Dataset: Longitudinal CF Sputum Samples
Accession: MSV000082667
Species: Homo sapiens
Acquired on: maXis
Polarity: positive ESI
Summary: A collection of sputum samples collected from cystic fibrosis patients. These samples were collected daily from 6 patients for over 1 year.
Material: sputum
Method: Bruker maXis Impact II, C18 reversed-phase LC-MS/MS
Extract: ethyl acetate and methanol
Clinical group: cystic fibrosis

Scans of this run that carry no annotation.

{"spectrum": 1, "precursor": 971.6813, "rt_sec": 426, "peakList": [
  {"x": 104.1079, "I": 4},
  {"x": 464.3082, "I": 11},
  {"x": 506.3238, "I": 9},
  {"x": 508.3741, "I": 100},
  {"x": 509.3786, "I": 32},
  {"x": 510.3759, "I": 7}
]}

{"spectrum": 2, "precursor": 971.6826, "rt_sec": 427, "peakList": [
  {"x": 104.1066, "I": 5},
  {"x": 264.2670, "I": 4},
  {"x": 365.3023, "I": 4},
  {"x": 464.3106, "I": 15},
  {"x": 465.3116, "I": 3},
  {"x": 506.3577, "I": 58},
  {"x": 506.4088, "I": 4},
  {"x": 507.3592, "I": 13},
  {"x": 508.2727, "I": 5},
  {"x": 508.3749, "I": 100},
  {"x": 509.3779, "I": 34},
  {"x": 510.3539, "I": 35},
  {"x": 511.3566, "I": 5},
  {"x": 530.3571, "I": 4},
  {"x": 627.5834, "I": 4},
  {"x": 632.6341, "I": 6},
  {"x": 956.7299, "I": 4}
]}

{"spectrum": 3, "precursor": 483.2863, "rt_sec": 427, "peakList": [
  {"x": 85.0648, "I": 4},
  {"x": 97.0625, "I": 4},
  {"x": 104.1086, "I": 7},
  {"x": 121.0644, "I": 3},
  {"x": 127.0924, "I": 5},
  {"x": 137.0584, "I": 3},
  {"x": 155.0104, "I": 5},
  {"x": 176.9921, "I": 9},
  {"x": 184.0741, "I": 10},
  {"x": 189.0682, "I": 3},
  {"x": 195.0011, "I": 7},
  {"x": 195.0617, "I": 3},
  {"x": 228.9822, "I": 4},
  {"x": 246.9887, "I": 3},
  {"x": 269.1117, "I": 3},
  {"x": 292.2941, "I": 5},
  {"x": 336.2542, "I": 5},
  {"x": 339.2887, "I": 20},
  {"x": 340.2962, "I": 8},
  {"x": 342.2981, "I": 4},
  {"x": 364.9777, "I": 5},
  {"x": 425.2263, "I": 4},
  {"x": 443.2514, "I": 100},
  {"x": 444.2563, "I": 9},
  {"x": 459.2264, "I": 4},
  {"x": 477.2263, "I": 5},
  {"x": 481.2436, "I": 4},
  {"x": 481.3377, "I": 3}
]}

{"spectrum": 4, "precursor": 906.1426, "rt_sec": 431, "peakList": [
  {"x": 102.0570, "I": 7},
  {"x": 104.0605, "I": 6},
  {"x": 158.0923, "I": 6},
  {"x": 159.0998, "I": 13},
  {"x": 184.0724, "I": 23},
  {"x": 245.1378, "I": 7},
  {"x": 289.2634, "I": 7},
  {"x": 421.2571, "I": 7},
  {"x": 443.3194, "I": 6},
  {"x": 452.3125, "I": 45},
  {"x": 453.3107, "I": 12},
  {"x": 453.3388, "I": 8},
  {"x": 464.3149, "I": 9},
  {"x": 508.3779, "I": 10},
  {"x": 509.3794, "I": 9},
  {"x": 530.3611, "I": 8},
  {"x": 587.2663, "I": 6},
  {"x": 627.5329, "I": 49},
  {"x": 628.5346, "I": 23},
  {"x": 629.5513, "I": 21},
  {"x": 630.5546, "I": 13},
  {"x": 630.6132, "I": 10},
  {"x": 631.5528, "I": 15},
  {"x": 748.8544, "I": 6},
  {"x": 849.4456, "I": 6},
  {"x": 856.4575, "I": 6},
  {"x": 885.5752, "I": 7},
  {"x": 906.1428, "I": 100}
]}

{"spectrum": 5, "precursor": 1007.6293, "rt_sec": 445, "peakList": [
  {"x": 341.3044, "I": 31},
  {"x": 342.3059, "I": 5},
  {"x": 421.2675, "I": 5},
  {"x": 464.3101, "I": 19},
  {"x": 465.3172, "I": 7},
  {"x": 482.3228, "I": 100},
  {"x": 483.3239, "I": 25},
  {"x": 484.3294, "I": 7},
  {"x": 524.3684, "I": 10},
  {"x": 525.3690, "I": 6},
  {"x": 526.3068, "I": 6},
  {"x": 526.3640, "I": 3}
]}

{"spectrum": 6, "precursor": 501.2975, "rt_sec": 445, "peakList": [
  {"x": 120.9643, "I": 4},
  {"x": 341.3059, "I": 18},
  {"x": 381.2956, "I": 4},
  {"x": 443.2532, "I": 11},
  {"x": 461.2620, "I": 100},
  {"x": 462.2672, "I": 8},
  {"x": 477.2279, "I": 6},
  {"x": 495.2370, "I": 4}
]}

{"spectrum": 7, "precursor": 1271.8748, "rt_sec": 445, "peakList": [
  {"x": 184.0715, "I": 6},
  {"x": 341.3055, "I": 7},
  {"x": 464.3130, "I": 9},
  {"x": 482.3220, "I": 100},
  {"x": 483.3242, "I": 25},
  {"x": 484.3240, "I": 5},
  {"x": 605.5470, "I": 14},
  {"x": 606.5516, "I": 5},
  {"x": 788.6132, "I": 15},
  {"x": 789.6144, "I": 12},
  {"x": 790.5522, "I": 9},
  {"x": 791.5601, "I": 7}
]}

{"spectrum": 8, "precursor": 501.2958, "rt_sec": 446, "peakList": [
  {"x": 79.0541, "I": 3},
  {"x": 120.9651, "I": 3},
  {"x": 145.9993, "I": 6},
  {"x": 195.0007, "I": 5},
  {"x": 245.1499, "I": 3},
  {"x": 341.3052, "I": 23},
  {"x": 443.2531, "I": 10},
  {"x": 461.2610, "I": 100},
  {"x": 461.3364, "I": 5},
  {"x": 462.2660, "I": 7}
]}

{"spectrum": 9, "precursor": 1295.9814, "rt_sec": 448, "peakList": [
  {"x": 184.0706, "I": 30},
  {"x": 249.2517, "I": 5},
  {"x": 508.3333, "I": 5},
  {"x": 524.3694, "I": 100},
  {"x": 525.3735, "I": 25},
  {"x": 525.5228, "I": 5},
  {"x": 526.3911, "I": 5},
  {"x": 527.3848, "I": 5},
  {"x": 546.3511, "I": 28},
  {"x": 547.3606, "I": 5},
  {"x": 550.3864, "I": 11},
  {"x": 551.3926, "I": 6},
  {"x": 746.5612, "I": 6},
  {"x": 746.6057, "I": 8},
  {"x": 768.6049, "I": 6},
  {"x": 770.5967, "I": 11},
  {"x": 772.6146, "I": 38},
  {"x": 773.6237, "I": 24},
  {"x": 774.6404, "I": 9},
  {"x": 790.5617, "I": 7},
  {"x": 812.5379, "I": 7},
  {"x": 813.6741, "I": 7},
  {"x": 815.6309, "I": 6},
  {"x": 982.5370, "I": 5},
  {"x": 1047.7515, "I": 7},
  {"x": 1292.9717, "I": 6},
  {"x": 1293.9597, "I": 8},
  {"x": 1295.9923, "I": 84}
]}

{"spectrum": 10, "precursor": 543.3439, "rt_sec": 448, "peakList": [
  {"x": 104.1076, "I": 39},
  {"x": 146.9818, "I": 7},
  {"x": 341.3060, "I": 9},
  {"x": 353.3030, "I": 4},
  {"x": 487.2786, "I": 100},
  {"x": 488.2767, "I": 10},
  {"x": 506.3571, "I": 7},
  {"x": 507.3599, "I": 4},
  {"x": 513.8029, "I": 5},
  {"x": 543.3496, "I": 17}
]}

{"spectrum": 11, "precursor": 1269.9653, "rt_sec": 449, "peakList": [
  {"x": 105.1104, "I": 7},
  {"x": 184.0709, "I": 12},
  {"x": 482.3228, "I": 54},
  {"x": 483.3200, "I": 8},
  {"x": 490.3328, "I": 7},
  {"x": 524.3669, "I": 100},
  {"x": 525.3192, "I": 7},
  {"x": 525.3762, "I": 35},
  {"x": 546.3517, "I": 20},
  {"x": 550.3767, "I": 6},
  {"x": 605.5471, "I": 13},
  {"x": 617.4243, "I": 7},
  {"x": 632.6453, "I": 9},
  {"x": 746.5928, "I": 21},
  {"x": 746.6415, "I": 9},
  {"x": 747.6394, "I": 7},
  {"x": 753.5953, "I": 7},
  {"x": 762.5931, "I": 7},
  {"x": 768.5855, "I": 10},
  {"x": 769.6115, "I": 8},
  {"x": 774.6059, "I": 7},
  {"x": 780.5597, "I": 7},
  {"x": 788.6234, "I": 13},
  {"x": 789.6124, "I": 9},
  {"x": 790.5663, "I": 17},
  {"x": 793.4564, "I": 8},
  {"x": 915.9798, "I": 8},
  {"x": 1269.9591, "I": 26}
]}

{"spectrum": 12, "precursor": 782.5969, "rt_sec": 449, "peakList": [
  {"x": 121.1029, "I": 4},
  {"x": 125.0025, "I": 3},
  {"x": 163.1467, "I": 4},
  {"x": 184.0731, "I": 100},
  {"x": 185.0781, "I": 9},
  {"x": 204.1804, "I": 3},
  {"x": 207.9974, "I": 3},
  {"x": 335.3279, "I": 3},
  {"x": 337.2754, "I": 15},
  {"x": 338.2742, "I": 7},
  {"x": 339.2881, "I": 15},
  {"x": 340.2813, "I": 3},
  {"x": 341.2999, "I": 5},
  {"x": 361.2708, "I": 12},
  {"x": 362.2722, "I": 4},
  {"x": 363.2841, "I": 6},
  {"x": 387.2942, "I": 4},
  {"x": 389.3046, "I": 32},
  {"x": 390.2978, "I": 10},
  {"x": 392.2918, "I": 6},
  {"x": 420.3233, "I": 7},
  {"x": 524.3696, "I": 4},
  {"x": 640.5748, "I": 5},
  {"x": 642.5850, "I": 6},
  {"x": 643.5967, "I": 4},
  {"x": 782.5983, "I": 6}
]}
